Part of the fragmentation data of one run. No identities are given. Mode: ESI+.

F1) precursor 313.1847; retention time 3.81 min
-----
- (144.0499 1)
- (167.0328 1)
- (185.0460 2)
- (271.1345 18)
- (272.1392 2)
- (313.1850 100)
-----

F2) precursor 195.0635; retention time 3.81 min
-----
- (70.0208 3)
- (83.0192 9)
- (98.0204 3)
- (109.0038 5)
- (110.0355 24)
- (123.0092 19)
- (138.0347 100)
- (139.0380 6)
- (150.9386 4)
- (154.0452 4)
- (195.0634 26)
-----

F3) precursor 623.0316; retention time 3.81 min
-----
- (125.9576 5)
- (269.9195 5)
- (287.9315 5)
- (289.9281 7)
- (290.9122 5)
- (291.9235 5)
- (309.9378 3)
- (329.9447 5)
- (331.9416 11)
- (333.9365 4)
- (351.9494 9)
- (352.9345 4)
- (353.9445 5)
- (373.9543 5)
- (391.9658 4)
- (393.9624 24)
- (395.9570 5)
- (413.9695 17)
- (415.9651 14)
- (455.9824 19)
- (457.9768 7)
- (475.9890 23)
- (477.9844 37)
- (540.0034 100)
- (541.0056 9)
- (558.0143 32)
- (559.0179 4)
- (623.0314 86)
-----

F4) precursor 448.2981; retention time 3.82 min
-----
- (84.0404 5)
- (105.0332 5)
- (110.0350 4)
- (119.0514 4)
- (120.0478 5)
- (121.0676 4)
- (123.0467 4)
- (130.0331 4)
- (133.0695 4)
- (135.0851 4)
- (147.0865 5)
- (157.0720 5)
- (159.0882 10)
- (161.1059 5)
- (173.1048 5)
- (175.0850 7)
- (199.1237 4)
- (211.1263 4)
- (213.1416 4)
- (215.1569 6)
- (225.1432 4)
- (319.2285 8)
- (337.2394 15)
- (355.2515 20)
- (356.2562 6)
- (404.2719 7)
- (445.2713 100)
- (446.2757 35)
-----

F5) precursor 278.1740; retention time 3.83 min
-----
- (84.0403 8)
- (91.0147 51)
- (103.0169 5)
- (105.0331 60)
- (115.0193 16)
- (117.0352 67)
- (118.0387 5)
- (129.0371 25)
- (141.0388 10)
- (153.0405 6)
- (155.0563 37)
- (178.0517 31)
- (179.0589 34)
- (190.0531 6)
- (191.0610 100)
- (192.0667 23)
- (193.0760 14)
- (203.0624 34)
- (204.0696 34)
- (205.0779 57)
- (206.0815 8)
- (217.0797 14)
- (218.0872 67)
- (219.0911 10)
- (231.0965 5)
- (233.1121 60)
- (234.1149 7)
- (278.1737 22)
-----

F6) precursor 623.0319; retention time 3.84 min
-----
- (125.9578 4)
- (269.9203 5)
- (274.9167 4)
- (287.9329 4)
- (289.9277 8)
- (290.9128 5)
- (291.9229 4)
- (329.9463 5)
- (331.9413 14)
- (333.9380 4)
- (351.9489 9)
- (353.9441 6)
- (373.9547 4)
- (393.9626 24)
- (395.9583 6)
- (413.9683 15)
- (415.9656 14)
- (455.9823 20)
- (457.9780 7)
- (475.9886 22)
- (477.9846 40)
- (478.9818 4)
- (540.0035 100)
- (541.0052 10)
- (558.0153 35)
- (623.0322 90)
-----

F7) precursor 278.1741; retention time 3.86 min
-----
- (84.0402 6)
- (91.0147 50)
- (103.0169 5)
- (105.0331 58)
- (115.0195 15)
- (117.0350 68)
- (118.0388 5)
- (129.0368 24)
- (141.0390 9)
- (153.0411 6)
- (155.0565 36)
- (178.0515 30)
- (179.0589 39)
- (190.0524 8)
- (191.0611 100)
- (192.0670 25)
- (193.0762 16)
- (203.0624 38)
- (204.0697 40)
- (205.0782 53)
- (206.0814 6)
- (217.0792 13)
- (218.0872 65)
- (219.0907 9)
- (231.0961 6)
- (233.1119 60)
- (234.1159 8)
- (278.1738 24)
-----

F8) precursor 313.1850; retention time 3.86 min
-----
- (98.9367 1)
- (110.0352 1)
- (116.9502 1)
- (120.0470 1)
- (130.0332 1)
- (271.1340 17)
- (272.1399 1)
- (313.1842 100)
-----

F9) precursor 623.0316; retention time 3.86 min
-----
- (125.9582 4)
- (274.9163 4)
- (287.9320 4)
- (289.9285 8)
- (290.9119 4)
- (291.9224 4)
- (311.9346 4)
- (329.9449 4)
- (331.9420 13)
- (333.9376 5)
- (351.9490 10)
- (352.9332 4)
- (353.9440 4)
- (373.9525 5)
- (393.9620 24)
- (395.9585 5)
- (413.9695 15)
- (415.9638 14)
- (455.9818 19)
- (457.9752 7)
- (475.9886 25)
- (477.9847 37)
- (540.0034 100)
- (541.0047 10)
- (558.0153 33)
- (559.0165 4)
- (621.3454 14)
- (623.0314 85)
-----

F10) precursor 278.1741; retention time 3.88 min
-----
- (84.0394 7)
- (91.0147 55)
- (103.0171 7)
- (105.0331 62)
- (115.0185 12)
- (117.0348 59)
- (129.0372 22)
- (141.0386 11)
- (153.0401 4)
- (155.0567 37)
- (178.0513 29)
- (179.0592 37)
- (190.0531 8)
- (191.0611 100)
- (192.0667 25)
- (193.0759 16)
- (202.0548 5)
- (203.0623 33)
- (204.0697 35)
- (205.0782 53)
- (206.0820 6)
- (207.0929 4)
- (217.0782 11)
- (218.0871 63)
- (219.0908 9)
- (233.1122 54)
- (234.1157 6)
- (278.1735 22)
-----

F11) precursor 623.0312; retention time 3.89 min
-----
- (125.9582 4)
- (269.9206 4)
- (289.9291 7)
- (290.9117 5)
- (291.9238 4)
- (311.9330 4)
- (329.9455 5)
- (331.9422 12)
- (333.9355 5)
- (351.9482 9)
- (352.9339 4)
- (353.9437 5)
- (373.9547 6)
- (391.9639 4)
- (393.9615 23)
- (395.9587 4)
- (413.9702 17)
- (415.9656 14)
- (455.9804 23)
- (457.9789 7)
- (475.9889 23)
- (477.9843 38)
- (478.9828 4)
- (540.0037 100)
- (541.0076 9)
- (558.0153 31)
- (621.3430 10)
- (623.0312 82)
-----

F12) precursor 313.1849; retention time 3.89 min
-----
- (81.0267 2)
- (84.0392 3)
- (98.9374 8)
- (103.0143 2)
- (110.0340 5)
- (115.0521 2)
- (116.9510 6)
- (120.0492 4)
- (130.9716 2)
- (141.0245 2)
- (156.0467 3)
- (157.0778 2)
- (183.1232 2)
- (231.1033 2)
- (251.0575 3)
- (269.1193 2)
- (269.1412 3)
- (271.0453 3)
- (271.1352 15)
- (278.2310 3)
- (292.9671 3)
- (311.1692 6)
- (313.1846 100)
-----

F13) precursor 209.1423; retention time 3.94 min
-----
- (82.0112 10)
- (125.0739 100)
- (126.0772 4)
- (167.0904 13)
- (209.1422 15)
-----

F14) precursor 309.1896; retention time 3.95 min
-----
- (70.0218 4)
- (84.0408 5)
- (91.0134 5)
- (93.0313 4)
- (98.9377 14)
- (110.0354 10)
- (112.0498 3)
- (116.9511 5)
- (120.0449 5)
- (121.0423 6)
- (130.9704 4)
- (134.9638 3)
- (144.0389 3)
- (148.0847 4)
- (155.0534 6)
- (156.0509 3)
- (164.1013 3)
- (165.1124 9)
- (207.1630 51)
- (208.1658 10)
- (209.1723 4)
- (235.1934 4)
- (265.1524 4)
- (269.0096 3)
- (269.1170 6)
- (271.1360 3)
- (307.2269 4)
- (309.1894 100)
-----

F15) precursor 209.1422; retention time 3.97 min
-----
- (82.0112 13)
- (125.0740 100)
- (126.0770 4)
- (167.0903 13)
- (209.1417 15)
-----

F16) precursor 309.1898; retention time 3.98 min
-----
- (84.0390 7)
- (98.9356 8)
- (103.0179 4)
- (110.0361 6)
- (120.0443 5)
- (121.0439 7)
- (148.9850 5)
- (150.0881 5)
- (155.0526 10)
- (163.0831 4)
- (164.1031 5)
- (165.0610 5)
- (165.1134 13)
- (207.1629 49)
- (208.1669 6)
- (231.1057 4)
- (235.1083 3)
- (249.1158 4)
- (269.1213 4)
- (289.1282 5)
- (307.1411 5)
- (307.1713 21)
- (307.2514 3)
- (309.1889 100)
-----

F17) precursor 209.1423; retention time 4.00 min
-----
- (82.0115 14)
- (124.0290 4)
- (125.0740 100)
- (126.0768 4)
- (167.0901 15)
- (209.1421 14)
-----

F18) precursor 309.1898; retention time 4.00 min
-----
- (98.9358 3)
- (110.0349 4)
- (120.9933 4)
- (134.9661 4)
- (155.0538 3)
- (193.0956 5)
- (207.1630 21)
- (307.1733 100)
- (309.1858 15)
-----

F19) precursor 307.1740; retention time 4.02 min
-----
- (81.0272 1)
- (84.0429 1)
- (91.0147 1)
- (110.0334 1)
- (116.9523 1)
- (120.0455 1)
- (120.9925 1)
- (121.0432 2)
- (122.0264 1)
- (131.0548 1)
- (134.9627 1)
- (140.0510 1)
- (150.0869 1)
- (155.0517 3)
- (160.0457 1)
- (165.1108 5)
- (207.1629 12)
- (208.1660 1)
- (213.0256 1)
- (214.0360 2)
- (224.1057 1)
- (289.1191 1)
- (307.1736 100)
-----

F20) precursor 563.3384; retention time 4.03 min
-----
- (110.0367 1)
- (120.0475 1)
- (129.0686 1)
- (155.0538 1)
- (161.1054 1)
- (307.1732 2)
- (323.1380 1)
- (337.2354 1)
- (341.1527 1)
- (355.2532 4)
- (356.2542 1)
- (373.2625 2)
- (389.2036 1)
- (389.2462 1)
- (429.2405 1)
- (445.1981 2)
- (447.2402 1)
- (447.2849 1)
- (463.2083 1)
- (465.2471 4)
- (466.2511 1)
- (483.2564 1)
- (487.2848 1)
- (491.3114 1)
- (505.3290 12)
- (506.3335 4)
- (561.3114 2)
- (563.3381 100)
-----

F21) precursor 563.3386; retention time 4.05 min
-----
- (70.0211 1)
- (84.0401 1)
- (86.0555 2)
- (110.0353 2)
- (120.0462 2)
- (129.0686 1)
- (155.0527 4)
- (159.0907 1)
- (229.1309 1)
- (287.1413 1)
- (307.1716 2)
- (323.1375 2)
- (331.1595 1)
- (332.1292 1)
- (341.1523 3)
- (342.1563 1)
- (355.2532 6)
- (356.2573 3)
- (373.2646 2)
- (445.2011 2)
- (447.2349 2)
- (447.2872 1)
- (463.2125 2)
- (465.2441 3)
- (505.3322 11)
- (506.3352 3)
- (561.3138 6)
- (563.3384 100)
-----

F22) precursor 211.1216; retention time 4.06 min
-----
- (70.0212 31)
- (82.0109 6)
- (86.0554 5)
- (98.0215 23)
- (109.0375 6)
- (110.0356 8)
- (114.0568 13)
- (115.0191 12)
- (125.0744 34)
- (126.0478 5)
- (126.0783 6)
- (138.0967 21)
- (142.0331 8)
- (149.0770 4)
- (154.0438 39)
- (163.0979 5)
- (166.0366 4)
- (167.0326 21)
- (168.0391 10)
- (169.0485 100)
- (170.0521 13)
- (183.1230 14)
- (185.0457 5)
- (192.0439 9)
- (193.0516 91)
- (194.0550 10)
- (209.1429 6)
- (211.1211 21)
-----

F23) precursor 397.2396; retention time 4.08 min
-----
- (149.0896 2)
- (175.0969 1)
- (233.1578 5)
- (249.1785 6)
- (250.1810 2)
- (261.1774 3)
- (262.1824 1)
- (265.1502 47)
- (266.1532 8)
- (306.1796 2)
- (351.2316 4)
- (397.2399 100)
-----

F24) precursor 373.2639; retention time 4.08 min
-----
- (329.1803 16)
- (371.2301 100)
-----

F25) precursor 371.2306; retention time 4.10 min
-----
- (329.1812 16)
- (330.1843 2)
- (371.2304 100)
-----

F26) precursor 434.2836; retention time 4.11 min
-----
- (105.0333 4)
- (118.0301 4)
- (119.0389 14)
- (120.0462 16)
- (250.1977 4)
- (268.2097 6)
- (352.2525 4)
- (353.2572 3)
- (370.2635 52)
- (371.2667 18)
- (388.2754 100)
- (389.2788 29)
- (390.2811 3)
- (416.2722 9)
- (434.2838 18)
-----

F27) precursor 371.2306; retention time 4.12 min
-----
- (329.1806 16)
- (330.1840 3)
- (371.2301 100)
-----

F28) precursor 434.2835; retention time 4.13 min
-----
- (103.0167 4)
- (119.0390 16)
- (120.0462 16)
- (250.1973 4)
- (268.2118 4)
- (352.2530 5)
- (370.2643 59)
- (371.2680 19)
- (388.2751 100)
- (389.2792 30)
- (390.2830 5)
- (416.2723 8)
- (434.2842 19)
-----

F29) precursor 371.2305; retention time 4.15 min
-----
- (329.1808 15)
- (330.1841 3)
- (371.2302 100)
-----

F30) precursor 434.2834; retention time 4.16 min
-----
- (119.0383 14)
- (120.0465 17)
- (250.1994 4)
- (268.2094 6)
- (352.2511 4)
- (370.2644 48)
- (371.2665 17)
- (372.2694 3)
- (388.2752 100)
- (389.2787 29)
- (390.2806 5)
- (416.2734 8)
- (434.2840 12)
-----

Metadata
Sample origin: Paenibacillus
Mass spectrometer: impact HD
Study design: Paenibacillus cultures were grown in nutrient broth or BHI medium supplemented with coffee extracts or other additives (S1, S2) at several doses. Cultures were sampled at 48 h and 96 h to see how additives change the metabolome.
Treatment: no additive
Medium: BHI
Time: 96 h
Material: bacterial culture extract
Data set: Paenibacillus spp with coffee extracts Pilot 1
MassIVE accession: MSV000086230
